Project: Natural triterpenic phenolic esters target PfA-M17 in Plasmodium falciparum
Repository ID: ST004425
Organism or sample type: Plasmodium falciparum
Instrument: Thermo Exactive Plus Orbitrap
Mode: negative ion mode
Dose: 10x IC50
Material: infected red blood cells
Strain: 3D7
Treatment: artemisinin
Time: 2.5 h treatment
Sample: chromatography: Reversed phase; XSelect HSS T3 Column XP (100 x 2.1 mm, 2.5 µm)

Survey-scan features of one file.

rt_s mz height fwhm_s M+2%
1206 358.269 1.1e6 6 -
1206 592.430 6.1e5 6 -
1206 439.271 4.8e5 4 -
1207 401.256 2.4e6 6 36
1207 361.269 2.8e6 5 -
1207 461.300 1.2e6 5 -
1207 301.248 8.3e5 6 -
1207 337.225 4.7e5 4 -
1207 349.284 4.4e5 11 -
1207 316.248 4.0e5 7 -
1208 373.233 1.3e6 8 -
1208 398.216 3.8e5 4 -
1209 430.326 7.6e5 6 -
1209 297.206 5.6e5 4 -
1209 445.351 4.0e5 4 -
1209 296.222 1.9e6 13 -
1209 465.295 1.2e6 12 -
1209 355.295 1.2e6 6 -
1209 346.237 1.1e6 4 -
1209 439.352 1.0e6 7 -
1209 434.289 9.8e5 5 -
1209 261.196 7.7e5 5 -
1209 265.191 7.2e5 6 -
1209 447.285 5.2e5 21 -
1209 567.435 4.7e5 12 -
1209 323.269 4.3e5 11 -
1209 349.188 4.0e5 5 -
1209 469.290 3.9e5 32 -
1210 371.290 3.9e6 12 -
1210 448.305 1.7e6 4 -
1210 453.295 1.7e6 6 -
1210 313.212 1.7e6 8 -
1210 338.269 1.6e6 9 -
1210 378.263 1.4e6 5 -
1210 361.248 1.1e6 13 -
1210 484.373 1.1e6 5 -
1210 654.540 1.0e6 4 -
1210 391.272 9.5e5 6 -
1210 433.343 9.3e5 4 -
1210 251.175 8.0e5 4 -
1210 350.280 7.7e5 6 -
1210 416.319 7.0e5 14 -
1210 311.269 7.0e5 5 -
1210 455.420 5.9e5 12 -
1210 460.329 5.5e5 4 -
1210 417.274 5.2e5 31 -
1210 307.201 4.9e5 6 -
1210 345.274 4.5e5 6 -
1210 268.227 4.4e5 5 -
1210 497.394 4.3e5 11 -
1210 329.279 4.2e5 11 -
1210 286.237 4.0e5 23 -
1210 509.357 1.9e6 6 -
1210 328.248 1.4e6 7 -
1210 447.334 7.8e5 5 -
1210 429.367 6.8e5 7 -
1210 424.353 5.7e5 5 -
1210 424.305 5.0e5 6 -
1210 513.388 3.9e5 10 -
1210 346.275 3.8e5 15 -
1211 411.357 3.9e6 6 -
1211 554.524 1.7e6 7 -
1211 386.290 9.8e5 5 -
1211 469.435 6.9e5 8 -
1211 482.358 6.7e5 6 -
1211 400.232 5.0e5 6 -
1211 716.521 2.2e6 80 -
1211 405.251 1.7e6 7 29
1211 405.274 1.7e6 24 -
1211 255.207 6.3e5 8 -
1211 464.299 5.0e5 5 -
1211 503.393 4.4e5 4 -
1211 362.232 3.8e5 7 -
1212 380.242 1.5e6 6 -
1212 398.289 1.0e6 24 -
1212 330.263 7.5e5 6 -
1212 339.300 7.3e5 11 -
1212 515.331 6.0e5 9 -
1212 491.287 4.2e5 10 -
1212 555.435 3.9e5 5 -
1212 456.314 3.7e5 25 -
1212 429.295 3.8e6 8 -
1212 465.367 3.4e6 5 -
1212 334.285 3.3e6 6 -
1212 553.420 2.6e6 4 -
1212 435.284 2.5e6 7 -
1212 332.223 2.4e6 5 -
1212 412.269 2.0e6 6 -
1212 390.264 1.3e6 6 -
1212 277.227 9.1e5 4 -
1212 596.425 4.7e5 8 -
1212 328.228 4.7e5 5 -
1212 368.290 4.1e5 6 -
1213 408.274 2.8e6 6 -
1213 473.276 1.7e6 7 -
1213 640.487 1.6e6 4 -
1213 622.477 1.3e6 4 -
1213 605.498 1.1e6 4 -
1213 708.513 6.7e5 4 -
1213 447.321 6.7e5 6 -
1213 371.265 6.6e5 5 -
1213 380.326 6.1e5 6 -
1213 320.306 5.6e5 6 -
1213 331.226 5.3e5 4 -
1213 407.278 5.1e5 4 -
1213 475.273 4.8e5 7 -
1213 541.420 4.2e5 4 -
1214 533.430 3.6e6 4 -
1214 401.300 3.0e6 7 -
1214 302.188 2.3e6 6 36
1214 341.279 1.3e6 7 -
1214 376.230 1.3e6 6 -
1214 252.159 1.1e6 8 -
1214 497.321 7.6e5 6 -
1214 375.234 5.7e5 4 -
1214 408.310 4.1e5 6 -
1214 375.263 2.2e6 5 20
1214 580.467 1.2e6 4 -
1214 310.237 9.6e5 13 -
1214 410.289 6.5e5 6 -
1214 444.306 6.1e5 6 -
1214 362.252 4.9e5 5 -
1214 356.279 4.8e5 5 -
1214 593.524 4.2e5 4 -
1215 570.446 2.2e6 4 -
1215 345.230 2.1e6 5 56
1215 422.289 2.0e6 6 -
1215 372.258 1.3e6 8 -
1215 493.362 7.7e5 9 -
1215 582.446 7.3e5 4 -
1215 360.252 5.3e5 4 -
1215 496.399 5.3e5 3 -
1215 350.232 3.0e6 13 -
1215 371.253 3.0e6 6 -
1215 469.326 1.5e6 13 -
1215 624.493 1.3e6 4 -
1215 373.261 1.2e6 6 -
1215 386.301 1.0e6 8 -
1215 439.271 9.8e5 5 35
1215 403.295 7.1e5 7 -
1215 459.367 4.9e5 4 -
1215 347.209 4.9e5 4 -
1215 474.280 3.9e5 6 -
1216 463.316 3.9e6 6 -
1216 387.285 1.9e6 8 -
1216 346.201 1.8e6 6 -
1216 313.248 1.7e6 6 -
1216 580.430 7.3e5 10 -
1216 375.258 3.8e5 4 -
1216 334.237 2.1e6 6 -
1216 424.341 5.2e5 7 -
1216 349.225 4.1e5 5 -
1217 329.243 1.2e6 7 -
1217 401.264 7.6e5 6 -
1217 361.269 3.9e5 7 -
1217 410.300 7.9e5 10 -
1218 267.206 8.4e5 10 -
1218 407.266 5.4e5 8 -
1218 383.326 4.9e5 5 -
1218 374.304 3.9e5 12 -
1219 326.305 2.6e6 37 -
1219 619.433 1.5e6 4 -
1219 416.263 1.5e6 12 -
1219 433.245 1.1e6 4 33
1219 443.383 7.1e5 6 -
1219 349.248 2.2e6 21 -
1219 385.342 5.9e5 9 -
1220 302.232 3.6e6 6 -
1220 370.270 4.9e5 4 -
1220 416.300 4.8e5 11 -
1220 539.440 4.0e5 3 -
1220 483.414 3.9e5 3 -
1220 333.230 3.8e6 6 -
1220 335.227 1.3e6 5 -
1220 466.363 1.1e6 5 -
1220 468.367 4.2e5 3 -
1221 423.285 1.3e6 15 -
1221 368.198 6.0e5 5 -
1221 461.300 1.5e6 9 -
1221 375.240 1.4e6 6 32
1221 420.274 3.8e5 9 -
1222 340.211 2.2e6 13 -
1222 465.295 1.5e6 5 -
1222 298.237 1.1e6 8 -
1222 331.259 4.9e5 6 -
1222 566.414 3.8e5 6 -
1223 308.222 1.5e6 6 -
1223 568.539 1.1e6 9 -
1223 279.243 1.0e6 4 -
1223 269.211 6.7e5 6 -
1223 381.311 4.6e5 8 -
1223 442.327 4.4e5 8 -
1223 437.336 1.8e6 6 -
1223 297.152 1.2e6 7 -
1223 263.164 9.5e5 11 -
1223 364.259 7.0e5 6 -
1223 265.180 4.7e5 5 -
1223 445.318 3.9e5 8 -
1224 400.269 5.7e5 10 -
1224 430.363 3.9e5 7 -
